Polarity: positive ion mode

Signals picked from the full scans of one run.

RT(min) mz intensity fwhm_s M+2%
0.12 130.973 2.7e1 6 -
0.14 139.965 1.4e1 8 -
0.14 128.955 2.3e1 7 -
0.14 117.938 1.8e1 6 -
0.14 135.948 7.5e0 4 -
0.17 143.966 2.0e1 6 -
0.17 142.969 1.4e1 12 -
0.19 155.009 2.9e1 11 -
0.21 201.009 6.1e0 2 -
0.22 113.967 5.0e1 31 -
0.22 130.969 2.7e1 3 -
0.22 117.934 1.2e1 4 -
0.23 145.933 1.8e1 5 -
0.24 112.964 9.1e0 3 -
0.29 111.033 6.1e0 3 -
0.30 185.990 1.4e1 7 -
0.30 135.944 8.1e0 3 -
0.30 130.010 5.3e0 6 -
0.32 117.939 1.4e1 7 -
0.34 130.973 2.6e1 11 -
0.34 102.090 1.5e1 5 -
0.34 145.934 1.2e1 3 -
0.34 179.076 6.1e0 5 -
0.36 186.956 1.9e1 5 -
0.40 158.006 1.1e1 7 -
0.41 118.946 9.6e0 4 -
0.41 154.967 7.7e0 9 -
0.42 139.975 1.2e1 4 -
0.45 106.996 7.1e0 5 -
0.46 139.969 1.3e1 6 -
0.47 158.964 4.8e1 4 -
0.47 159.971 8.1e0 3 -
0.49 128.955 2.6e1 24 -
0.49 142.969 1.9e1 6 -
0.50 182.985 1.3e1 5 -
0.51 118.947 9.7e0 4 -
0.51 106.994 7.1e0 6 -
0.54 145.931 1.6e1 4 -
0.55 139.026 6.1e0 5 -
0.57 143.965 2.1e1 9 -
0.59 140.961 7.1e0 3 -
0.61 128.957 2.5e1 6 -
0.61 185.993 1.2e1 5 -
0.63 158.969 3.0e1 7 -
0.65 130.974 2.6e1 6 -
0.68 146.168 2.7e1 3 -
0.69 133.004 1.9e1 4 -
0.70 525.903 4.9e1 2 -
0.70 242.007 4.8e1 3 -
0.70 215.918 4.6e1 3 -
0.70 269.953 4.4e1 4 -
0.70 557.862 4.2e1 3 -
0.70 556.862 3.3e1 3 -
0.70 483.858 2.9e1 3 -
0.70 530.859 2.8e1 3 -
0.70 102.025 1.2e1 3 -
0.71 215.922 5.1e1 4 -
0.71 100.027 4.7e1 4 -
0.71 245.022 4.4e1 4 -
0.71 131.042 4.3e1 3 -
0.71 123.043 3.8e1 4 -
0.71 498.914 3.4e1 3 -
0.71 443.870 2.7e1 4 -
0.71 274.975 2.7e1 3 -
0.71 482.865 2.6e1 2 -
0.71 757.844 2.3e1 2 -
0.71 116.991 2.2e1 3 -
0.71 683.817 1.3e1 3 -
0.72 301.906 4.4e1 3 -
0.72 272.954 2.6e1 3 -
0.72 105.008 2.6e1 4 -
0.72 149.959 2.5e1 4 -
0.72 115.994 2.5e1 3 -
0.72 125.045 7.1e0 3 -
0.72 376.856 7.1e0 4 -
0.73 130.043 5.2e1 4 -
0.73 496.913 3.0e1 2 -
0.73 117.949 2.3e1 3 -
0.77 1182.494 4.9e1 3 -
0.77 981.566 3.7e1 2 -
0.78 1157.480 5.2e1 2 -
0.78 1184.490 5.1e1 2 -
0.78 1333.390 3.4e1 2 -
0.78 1018.538 3.0e1 3 -
0.78 1152.489 2.7e1 4 -
0.79 1117.515 5.2e1 3 -
0.79 1370.374 5.2e1 2 -
0.79 949.563 4.8e1 4 -
0.79 1241.436 3.6e1 4 -
0.79 1193.486 3.4e1 4 -
0.80 957.565 4.3e1 3 -
0.86 177.069 4.5e1 4 -
0.87 134.052 4.4e1 4 -
0.87 520.949 2.2e1 3 -
0.87 247.064 1.8e1 3 -
0.88 203.057 3.8e1 4 -
0.88 202.955 1.7e1 3 -
0.88 221.028 1.5e1 4 -
0.93 1749.565 4.7e1 3 -
0.93 161.097 4.6e1 7 -
